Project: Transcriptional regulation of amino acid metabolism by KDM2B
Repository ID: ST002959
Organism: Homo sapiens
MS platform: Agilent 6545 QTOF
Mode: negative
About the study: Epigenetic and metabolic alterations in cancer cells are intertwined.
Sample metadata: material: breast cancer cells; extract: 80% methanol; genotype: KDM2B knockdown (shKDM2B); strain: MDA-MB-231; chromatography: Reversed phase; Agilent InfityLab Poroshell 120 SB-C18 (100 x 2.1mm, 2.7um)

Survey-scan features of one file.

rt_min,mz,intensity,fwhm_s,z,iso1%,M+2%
9.40,409.061,3.6e4,2,-,-,-
9.41,419.089,9.8e4,6,1,22,-
9.41,703.211,8.6e4,4,1,40,13
9.41,273.125,7.6e4,5,-,-,-
9.41,659.224,5.6e4,3,1,34,-
9.41,754.853,5.0e4,4,2,90,-
9.41,388.083,4.6e4,5,-,-,-
9.41,413.136,3.7e4,5,-,-,-
9.42,343.140,2.9e5,4,-,-,-
9.42,752.384,4.5e4,3,2,86,-
9.42,313.032,4.4e4,83,-,-,-
9.43,364.188,3.6e5,4,1,17,-
9.43,479.161,1.2e5,5,1,28,-
9.43,281.005,4.3e4,9,-,-,-
9.44,206.988,7.1e4,106,-,-,-
9.45,228.990,1.5e5,95,-,-,-
9.45,493.267,8.2e4,4,1,28,-
9.48,200.129,1.5e5,7,-,-,-
9.48,1051.532,1.4e5,4,2,112,-
9.48,315.144,6.4e4,7,1,16,-
9.48,273.134,3.6e4,3,-,-,-
9.50,609.260,2.6e5,3,2,67,-
9.52,283.021,5.9e4,93,-,-,-
9.53,413.136,4.4e4,5,-,-,-
9.54,375.100,1.6e5,5,1,27,-
9.54,412.188,4.7e4,4,-,-,-
9.54,453.042,4.5e4,6,-,-,-
9.54,615.231,4.3e4,5,1,42,-
9.54,350.052,3.7e4,68,-,-,-
9.55,142.050,3.8e4,5,-,-,-
9.56,387.078,2.7e5,5,1,19,35
9.56,703.211,1.7e5,3,1,37,11
9.56,659.223,1.4e5,4,1,42,12
9.56,176.997,1.3e5,155,-,-,-
9.56,192.048,4.8e4,4,-,-,-
9.56,409.061,4.5e4,4,1,31,-
9.57,373.084,2.8e5,5,1,18,-
9.57,231.050,1.1e5,38,-,-,-
9.57,451.027,9.6e4,6,1,24,-
9.57,273.125,9.0e4,5,-,-,-
9.57,317.006,7.4e4,189,-,-,-
9.57,289.012,7.3e4,103,-,-,-
9.57,377.097,5.8e4,4,-,-,-
9.57,435.054,5.4e4,5,-,-,-
9.58,258.171,5.8e4,5,-,-,-
9.58,514.158,5.5e4,7,-,-,-
9.60,454.112,6.1e4,5,1,27,-
9.61,191.034,6.0e4,14,-,-,-
9.61,285.017,5.2e4,12,-,-,-
9.61,1161.111,3.9e4,5,2,77,-
9.62,241.010,2.8e5,197,-,-,-
9.62,209.003,1.5e5,208,-,-,-
9.62,313.012,4.4e4,10,-,-,-
9.63,350.118,6.4e4,3,-,-,-
9.66,361.150,5.6e4,5,1,15,-
9.66,189.112,5.2e4,3,-,-,-
9.66,389.092,4.7e4,4,1,18,-
9.68,866.357,7.2e4,6,2,85,-
9.69,438.134,1.0e5,5,1,23,-
9.70,255.026,1.4e5,106,-,-,-
9.70,333.018,1.2e5,53,-,-,-
9.70,257.140,7.1e4,10,1,14,-
9.70,294.982,4.8e4,32,-,-,-
9.71,532.108,4.0e4,6,1,36,-
9.72,477.272,1.4e5,4,1,27,-
9.72,243.123,1.3e5,8,1,16,-
9.74,356.256,5.6e4,4,1,21,-
9.76,891.464,2.5e5,4,2,87,-
9.76,511.133,1.3e5,4,1,24,-
9.77,914.470,1.2e5,6,2,123,-
9.77,909.455,7.7e4,3,2,86,-
9.77,299.016,5.9e4,185,-,-,-
9.77,273.134,3.6e4,17,-,-,-
9.78,144.991,1.1e5,162,-,-,-
9.79,164.835,1.1e5,34,-,-,-
9.79,563.729,5.5e4,5,2,79,-
9.80,408.124,7.2e4,5,-,-,-
9.81,256.155,8.3e4,4,-,-,-
9.82,245.139,3.7e4,3,-,-,-
9.83,229.108,4.4e4,15,-,-,-
9.84,281.045,3.7e4,9,-,-,-
9.85,255.114,2.6e5,3,-,-,-
9.86,359.135,3.9e4,5,-,-,-
9.87,191.034,6.6e4,16,-,-,-
9.87,285.001,4.3e4,8,-,-,-
9.88,286.996,7.3e4,11,-,-,-
9.89,231.123,2.0e5,5,-,-,-
9.89,265.032,6.1e4,156,-,-,-
9.89,213.113,4.7e4,9,1,14,-
9.91,145.086,2.4e5,4,1,10,-
9.92,267.091,6.8e4,4,1,12,-
9.92,336.193,5.7e4,5,1,23,-
9.92,188.997,3.7e4,5,-,-,-
9.93,285.017,5.3e4,12,-,-,-
9.94,766.405,4.8e4,6,2,94,-
9.94,99.007,3.9e4,28,-,-,-
9.94,377.044,3.7e4,27,-,-,-
9.95,281.005,5.3e4,29,-,-,-
9.96,125.096,6.1e4,7,-,-,-
9.96,189.931,3.9e4,6,-,-,-
9.97,237.035,6.7e4,74,-,-,-
9.97,361.150,6.2e4,5,1,18,-
9.97,372.063,4.4e4,37,-,-,-
9.97,267.010,4.1e4,3,-,-,-
9.98,355.020,1.5e5,15,-,-,-
9.98,379.143,9.1e4,5,1,20,-
9.98,265.010,5.3e4,4,-,-,-
10.01,825.920,1.5e5,4,2,94,-
10.01,315.145,4.8e4,8,-,-,-
10.03,371.059,1.7e5,46,-,-,-
10.03,315.028,8.0e4,158,-,-,-
10.03,285.000,4.9e4,3,-,-,-
10.03,245.139,4.4e4,4,-,-,-
10.03,188.997,3.9e4,7,-,-,-
10.04,237.077,1.8e5,5,-,-,-
10.04,267.091,6.6e4,2,-,-,-
10.04,297.036,4.2e4,99,-,-,-
10.04,243.006,3.9e4,89,-,-,-
10.04,409.014,3.7e4,55,-,-,-
10.05,375.030,1.8e5,5,1,16,-
10.05,411.008,1.4e5,6,-,-,-
10.05,245.002,1.3e5,89,-,-,-
10.05,498.980,1.1e5,5,1,19,26
10.05,434.083,1.0e5,6,1,27,48
10.05,707.105,9.3e4,4,1,49,18
10.05,729.087,6.9e4,4,1,54,15
10.05,437.008,4.8e4,19,-,-,-
10.05,405.001,4.3e4,71,-,-,-
10.05,352.040,4.3e4,5,-,-,-
10.06,249.021,2.7e5,83,-,-,-
10.06,724.131,1.3e5,4,1,49,17
10.06,752.163,8.3e4,4,1,51,17
10.06,483.008,7.8e4,5,1,25,18
10.06,451.025,6.5e4,8,1,25,-
10.06,295.021,4.2e4,20,-,-,-
10.06,206.033,3.9e4,8,-,-,-
10.06,345.038,3.6e4,29,-,-,-
10.07,387.056,6.7e4,4,1,22,-
10.07,866.926,6.6e4,4,2,61,-
10.07,466.165,5.0e4,5,1,22,-
10.07,391.003,3.7e4,5,-,-,-
10.07,189.931,3.6e4,5,-,-,-
10.09,381.019,1.1e5,190,-,-,-
10.09,267.010,4.5e4,16,-,-,-
10.09,319.002,1.2e5,130,-,-,-
10.09,379.003,3.9e4,15,-,-,-
10.10,324.993,6.2e4,53,-,-,-
10.10,443.288,4.6e4,5,-,-,-
10.12,265.032,6.9e4,11,-,-,-
10.13,255.026,1.5e5,51,-,-,-
10.13,203.128,7.2e4,4,-,-,-
10.13,803.842,6.2e4,4,2,84,-
10.14,259.118,5.6e4,7,-,-,-
10.15,189.018,4.2e4,2,-,-,-
10.16,279.007,2.1e5,42,-,-,-
10.16,909.228,1.1e5,3,1,42,28
10.16,508.032,9.9e4,4,1,25,29
10.16,376.134,8.9e4,4,-,-,-
10.16,522.101,6.9e4,4,1,29,-
10.16,901.437,4.6e4,4,2,82,-
10.16,552.090,3.7e4,4,-,-,-
10.17,390.239,6.1e4,4,1,34,-
10.17,538.063,4.6e4,4,-,-,-
10.19,349.013,9.1e4,236,-,-,-
10.19,191.034,7.1e4,9,-,-,-
10.19,281.045,4.3e4,6,-,-,-
10.19,756.431,3.9e4,4,-,-,-
10.20,269.042,5.5e4,7,-,-,-
10.20,479.167,5.4e4,5,-,-,-
10.21,205.932,3.9e4,38,-,-,-
10.22,243.123,2.0e5,4,1,12,-
10.22,448.154,1.1e5,5,1,24,-
10.22,461.167,5.4e4,5,1,17,-
10.22,880.410,4.4e4,3,2,65,-
10.22,297.017,4.1e4,7,-,-,-
10.23,192.928,7.6e4,7,-,-,-
10.23,257.005,3.7e4,7,-,-,-
10.24,257.140,1.6e5,8,1,15,-
10.24,301.012,1.0e5,151,-,-,-
10.24,452.149,5.8e4,4,1,28,-
10.24,188.997,4.0e4,5,-,-,-
10.25,265.032,6.1e4,9,-,-,-
10.28,299.016,6.0e4,24,-,-,-
10.29,311.015,4.8e4,37,-,-,-
10.29,949.408,4.4e4,5,1,55,22
10.31,245.103,4.3e4,7,-,-,-
10.32,448.154,1.0e5,5,1,23,-
10.32,189.931,3.7e4,9,-,-,-
10.32,429.020,3.7e4,61,-,-,-
10.32,99.007,3.7e4,28,-,-,-
10.33,265.010,6.3e4,9,-,-,-
10.34,253.010,7.7e4,94,-,-,-
10.34,215.037,3.8e4,3,-,-,-
10.35,268.985,9.5e4,38,-,-,-
10.35,281.006,4.3e4,3,-,-,-
10.35,345.038,3.9e4,14,-,-,-
10.36,192.988,7.1e4,33,-,-,-
10.36,297.036,3.6e4,9,-,-,-
10.39,267.091,2.7e5,5,1,11,-
10.41,189.931,4.0e4,6,-,-,-
10.42,452.097,8.7e4,8,-,-,-
10.43,298.996,4.3e4,3,-,-,-
10.46,245.103,2.1e5,5,-,-,-
10.46,199.097,4.0e4,21,-,-,-
10.46,242.985,3.7e4,6,-,-,-
10.47,164.926,9.2e4,158,-,-,-
10.47,157.015,4.8e4,21,-,-,-
10.47,188.997,3.6e4,7,-,-,-
10.49,769.423,2.6e5,5,2,93,-
10.49,787.414,1.1e5,4,2,67,-
10.49,201.113,9.4e4,7,-,-,-
10.49,297.017,4.4e4,15,-,-,-
10.49,792.427,4.2e4,5,2,79,-
10.51,207.004,3.9e4,5,-,-,-
10.52,331.002,5.7e4,8,-,-,-
10.54,375.166,1.9e5,5,1,21,-
10.54,419.016,4.1e4,62,1,13,-
10.55,324.017,4.1e4,63,-,-,-
10.56,173.045,9.1e4,137,-,-,-
10.56,317.023,6.1e4,9,-,-,-
10.57,459.011,3.7e4,40,-,-,-
10.58,377.044,4.1e4,30,-,-,-
10.59,365.025,1.0e5,62,-,-,-
10.60,321.018,1.0e5,87,-,-,-
10.62,258.171,1.0e5,4,-,-,-
10.62,281.006,5.6e4,13,-,-,-
10.63,206.016,3.7e4,9,-,-,-
10.64,447.011,4.0e4,41,-,-,-
10.64,287.032,1.2e5,54,-,-,-
10.64,257.140,1.2e5,13,-,-,-
10.64,292.049,6.7e4,369,-,-,-
10.65,154.992,4.0e4,157,-,-,-
10.66,207.004,4.1e4,8,-,-,-
10.67,511.133,1.2e5,5,1,26,-
10.67,680.318,4.6e4,5,2,82,-
10.67,409.014,3.7e4,17,-,-,-
10.68,229.144,1.6e5,6,-,-,-
10.68,247.028,9.8e4,5,-,-,-
10.69,880.924,4.7e4,5,2,95,-
10.69,202.018,4.6e4,7,-,-,-
10.73,475.183,9.5e4,5,-,-,-
10.74,526.132,4.0e4,5,-,-,-
10.74,418.996,3.8e4,6,-,-,-
10.77,333.018,1.3e5,58,-,-,-
10.77,735.867,5.9e4,6,2,104,-
10.77,192.034,4.3e4,77,-,-,-
10.78,255.070,1.5e5,4,1,16,-
10.81,353.024,8.1e4,28,-,-,-
10.81,360.239,7.6e4,6,1,19,-
10.81,477.038,5.2e4,25,-,-,-
10.81,207.029,4.0e4,6,-,-,-
10.83,310.002,3.9e4,78,-,-,-
10.83,257.140,9.5e4,5,1,13,-
10.83,377.025,4.3e4,9,-,-,-
10.85,229.053,2.1e5,5,-,-,-
10.85,281.045,5.5e4,13,-,-,-
10.86,102.955,1.6e5,393,-,-,-
10.88,325.013,9.2e4,52,-,-,-
10.88,941.441,4.0e4,4,1,42,22
10.90,723.429,1.1e5,4,1,33,11
10.90,259.155,5.6e4,6,1,22,-
10.91,285.017,6.7e4,54,-,-,-
10.92,323.014,3.5e5,208,-,-,-
10.92,287.032,1.0e5,11,-,-,-
10.92,343.004,6.5e4,16,-,-,-
10.92,281.005,5.4e4,17,-,-,-
10.92,821.420,4.8e4,4,1,57,-
10.93,490.088,2.8e5,4,1,21,43
10.93,508.031,1.2e5,5,1,20,40
10.93,292.986,8.5e4,28,-,-,-
10.93,242.985,7.4e4,43,-,-,-
10.93,384.994,6.7e4,81,-,-,-
10.93,512.069,6.4e4,4,-,-,-
10.93,317.023,6.2e4,10,-,-,-
10.93,552.090,4.4e4,5,-,-,-
10.93,375.028,4.0e4,7,-,-,-
10.95,909.228,2.8e5,4,1,46,27
10.95,254.031,1.8e5,4,-,-,-
10.95,376.134,1.8e5,4,-,-,-
10.95,301.012,9.5e4,16,-,-,-
10.95,407.035,4.3e4,46,-,-,-
10.95,417.000,1.1e5,96,1,12,-
10.95,300.991,9.9e4,5,-,-,-
10.95,522.101,7.9e4,5,-,-,-
10.95,538.063,7.7e4,6,-,-,-
10.95,363.029,7.4e4,169,-,-,-
10.95,480.108,3.8e4,4,-,-,-
10.95,342.146,3.6e4,4,-,-,-
10.97,355.021,3.5e5,178,1,12,-
10.97,526.166,2.4e5,5,1,37,5
10.97,367.003,9.4e4,136,-,-,-
10.98,423.124,1.9e5,4,1,21,-
10.98,238.994,1.9e5,36,-,-,-
10.98,246.981,1.7e5,29,-,-,-
10.98,319.002,1.2e5,6,-,-,-
10.98,331.002,7.7e4,28,-,-,-
10.99,313.012,6.6e4,135,-,-,-
10.99,202.018,5.0e4,9,-,-,-
10.99,224.071,4.6e4,4,-,-,-
10.99,434.992,3.8e4,19,-,-,-
11.00,310.997,1.6e5,41,-,-,-
11.03,377.025,4.3e4,4,-,-,-
11.04,339.008,1.7e5,136,-,-,-
11.04,224.994,7.6e4,91,-,-,-
11.04,315.008,7.4e4,5,-,-,-
11.04,768.854,5.4e4,4,2,108,-
11.05,357.101,8.6e4,6,1,26,-
11.06,255.026,1.3e5,67,-,-,-
11.08,409.050,4.3e4,19,-,-,-
11.10,245.140,1.9e5,5,-,-,-
11.10,192.928,6.5e4,9,-,-,-
11.10,287.140,5.8e4,5,-,-,-
11.10,459.011,3.6e4,5,-,-,-
11.10,222.999,1.1e5,54,1,7,-
11.10,250.994,8.3e4,148,-,-,-
11.10,228.990,6.4e4,22,-,-,-
11.12,423.124,1.3e5,5,-,-,-
11.12,347.033,7.9e4,97,-,-,-
11.12,243.160,5.6e4,7,1,21,-
11.13,333.019,1.3e5,75,-,-,-
11.13,287.013,8.7e4,4,-,-,-
11.13,236.041,7.9e4,63,-,-,-
11.13,281.045,5.8e4,5,-,-,-
11.14,227.128,7.9e4,5,-,-,-
11.14,259.155,7.4e4,6,1,14,-
11.15,406.997,3.9e4,4,-,-,-
11.15,288.992,9.6e4,24,-,-,-
11.17,294.982,2.8e5,23,1,8,-
11.17,287.032,8.3e4,6,-,-,-
11.17,202.018,5.1e4,6,-,-,-
11.18,200.997,4.1e4,34,-,-,-
11.19,273.017,3.1e5,227,-,-,-
11.19,273.134,9.9e4,6,-,-,-
11.19,271.156,4.5e4,20,-,-,-
11.20,303.008,1.2e5,97,-,-,-
11.20,185.081,3.6e4,4,-,-,-
11.21,207.004,4.3e4,3,-,-,-
11.22,345.156,4.2e4,6,-,-,-
11.23,267.007,5.4e4,45,-,-,-
11.24,236.096,1.6e5,6,-,-,-
11.24,258.171,1.2e5,5,-,-,-
11.25,351.009,1.9e5,177,-,-,-
11.25,365.024,1.1e5,9,-,-,-
11.25,186.998,5.4e4,9,-,-,-
11.25,479.018,4.4e4,47,-,-,-
11.25,461.007,4.1e4,18,-,-,-
11.25,367.003,9.3e4,4,-,-,-
11.25,375.028,4.1e4,4,-,-,-
11.27,461.193,3.9e4,13,-,-,-
11.28,120.044,9.5e4,5,-,-,-
11.28,207.004,4.5e4,4,-,-,-
11.29,267.077,1.9e5,5,1,18,-
11.29,303.055,1.6e5,3,-,-,-
11.29,395.035,6.6e4,134,-,-,-
11.29,193.030,4.8e4,8,-,-,-
11.30,407.035,5.0e4,3,-,-,-
11.31,192.928,5.8e4,14,-,-,-
11.32,367.020,9.2e4,7,-,-,-
11.32,377.025,5.2e4,14,-,-,-
11.35,293.004,5.3e4,32,-,-,-
11.36,257.140,2.7e5,4,1,14,-
11.36,413.026,1.0e5,145,-,-,-
11.36,197.002,4.5e4,79,-,-,-
11.37,713.402,1.4e5,4,1,33,40
11.37,431.015,1.3e5,163,-,-,-
11.37,253.010,7.2e4,39,-,-,-
11.37,459.048,5.4e4,34,-,-,-
11.38,311.013,7.6e4,20,-,-,-
11.38,229.009,6.4e4,13,-,-,-
11.39,187.097,6.8e4,10,-,-,-
11.39,287.140,5.1e4,2,-,-,-
11.39,259.118,4.7e4,8,-,-,-
11.39,375.028,4.4e4,4,-,-,-
11.40,389.181,8.0e4,6,1,23,-
11.40,289.008,7.9e4,16,-,-,-
11.42,376.987,6.2e4,4,-,-,-
11.42,287.198,4.2e4,3,-,-,-
11.44,324.993,1.1e5,51,-,-,-
11.44,185.118,5.7e4,6,1,13,-
11.45,379.040,6.8e4,84,-,-,-
11.45,215.128,5.5e4,3,-,-,-
11.46,319.038,1.4e5,38,-,-,-
11.46,399.009,1.2e5,192,-,-,-
11.46,367.003,1.0e5,10,-,-,-
11.46,267.135,7.0e4,5,-,-,-
11.46,189.035,6.5e4,66,-,-,-
11.46,178.123,5.3e4,5,-,-,-
11.47,221.129,2.1e5,5,1,14,-
11.47,310.996,5.9e4,4,-,-,-
11.47,206.050,4.0e4,4,-,-,-
11.47,207.046,4.0e4,7,-,-,-
11.48,320.998,1.2e5,41,-,-,-
11.48,315.182,3.8e4,14,-,-,-
11.49,223.097,2.3e5,5,1,13,-
11.49,288.992,8.7e4,14,-,-,-
11.49,459.011,5.3e4,3,-,-,-
11.49,99.007,3.7e4,58,-,-,-
11.50,257.002,4.5e4,59,-,-,-
11.50,206.016,4.5e4,48,-,-,-
11.50,259.155,3.8e4,6,-,-,-
